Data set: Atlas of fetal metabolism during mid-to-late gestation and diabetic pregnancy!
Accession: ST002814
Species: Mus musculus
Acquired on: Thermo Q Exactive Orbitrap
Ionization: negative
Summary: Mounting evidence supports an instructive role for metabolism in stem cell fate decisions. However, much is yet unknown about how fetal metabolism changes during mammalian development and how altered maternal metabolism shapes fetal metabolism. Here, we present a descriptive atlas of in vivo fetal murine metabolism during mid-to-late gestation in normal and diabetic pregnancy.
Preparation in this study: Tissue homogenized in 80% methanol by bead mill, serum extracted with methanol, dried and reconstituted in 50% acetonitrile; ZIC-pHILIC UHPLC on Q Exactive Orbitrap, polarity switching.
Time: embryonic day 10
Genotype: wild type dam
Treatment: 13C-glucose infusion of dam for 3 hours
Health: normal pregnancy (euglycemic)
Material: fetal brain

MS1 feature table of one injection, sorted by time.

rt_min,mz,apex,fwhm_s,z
16.87,350.895,7.3e4,13,-
16.87,766.682,7.1e4,17,-
16.87,203.928,7.0e4,20,-
16.87,212.957,6.7e4,37,-
16.87,282.903,4.7e4,34,-
16.87,309.893,4.6e4,13,-
16.87,138.959,4.1e4,30,-
16.93,488.781,2.3e5,20,-
16.93,532.771,2.3e5,20,-
16.93,554.752,2.0e5,16,-
16.93,344.861,1.6e5,20,-
16.93,472.832,9.3e4,16,-
16.93,309.872,8.6e4,24,-
16.93,594.745,8.0e4,16,-
16.93,163.935,7.9e4,34,-
16.93,379.833,7.2e4,10,-
16.93,782.656,7.1e4,20,-
16.93,510.789,6.2e4,20,-
16.93,490.779,5.9e4,13,-
16.93,390.849,5.5e4,17,-
16.93,180.951,4.8e4,30,-
16.93,224.921,4.6e4,24,-
16.93,238.888,3.7e4,34,-
16.93,616.754,3.1e4,24,-
16.98,244.931,2.2e5,34,-
16.98,269.880,1.7e5,24,-
16.98,450.787,1.5e5,27,-
16.98,116.954,1.5e5,27,-
16.98,204.902,1.3e5,24,-
16.98,570.727,1.2e5,41,-
16.98,203.907,1.2e5,24,-
16.98,204.989,1.1e5,17,-
16.98,488.807,1.1e5,24,-
16.98,428.805,7.8e4,17,-
16.98,440.802,7.4e4,41,1
16.98,692.664,7.0e4,38,-
16.98,181.946,6.8e4,20,-
16.98,116.975,6.1e4,27,-
16.98,676.691,6.1e4,41,-
16.98,654.709,5.9e4,34,-
16.98,285.874,5.4e4,17,-
16.98,572.725,5.2e4,27,-
16.98,798.629,4.1e4,41,-
16.98,240.895,3.9e4,24,-
16.98,391.818,3.7e4,24,-
16.98,387.820,3.2e4,34,-
16.98,632.727,3.0e4,45,-
16.98,159.964,2.8e4,31,-
16.98,179.967,2.3e4,14,-
17.04,322.841,2.3e5,20,-
17.04,442.781,2.1e5,24,-
17.04,138.983,1.7e5,17,-
17.04,116.953,1.6e5,14,-
17.04,382.843,1.5e5,24,-
17.04,360.797,1.4e5,17,-
17.04,384.815,1.3e5,27,-
17.04,115.974,1.3e5,30,-
17.04,141.972,1.2e5,31,-
17.04,284.885,1.1e5,24,-
17.04,504.755,1.1e5,34,-
17.04,262.903,1.1e5,24,-
17.04,366.868,1.0e5,24,-
17.04,564.719,1.0e5,24,-
17.04,183.029,1.0e5,142,-
17.04,400.789,1.0e5,20,-
17.04,466.760,9.9e4,27,-
17.04,586.701,9.2e4,27,-
17.04,504.781,9.1e4,20,-
17.04,72.985,9.1e4,20,-
17.04,161.002,8.9e4,14,-
17.04,360.835,8.8e4,24,-
17.04,182.995,8.2e4,34,-
17.04,406.823,8.0e4,20,-
17.04,160.944,7.6e4,20,-
17.04,422.797,7.5e4,17,-
17.04,194.907,6.0e4,24,-
17.04,444.779,5.5e4,20,-
17.04,116.940,5.4e4,20,-
17.04,256.869,5.1e4,14,-
17.04,520.729,5.0e4,14,-
17.04,686.655,4.8e4,24,-
17.04,670.683,4.8e4,45,-
17.04,224.883,4.5e4,20,-
17.04,204.882,4.5e4,30,-
17.04,360.861,4.4e4,14,-
17.04,72.966,4.3e4,35,-
17.04,542.737,4.2e4,17,-
17.04,182.903,3.5e4,37,-
17.04,180.931,3.2e4,17,-
17.04,138.917,3.1e4,24,-
17.04,201.016,3.1e4,21,-
17.04,97.964,3.1e4,21,-
17.04,196.925,2.9e4,24,-
17.04,202.917,2.8e4,70,-
17.10,172.925,2.2e5,27,-
17.10,254.871,2.1e5,20,-
17.10,480.736,2.0e5,20,-
17.10,292.827,1.7e5,20,-
17.10,548.745,1.5e5,41,-
17.10,177.930,1.2e5,20,-
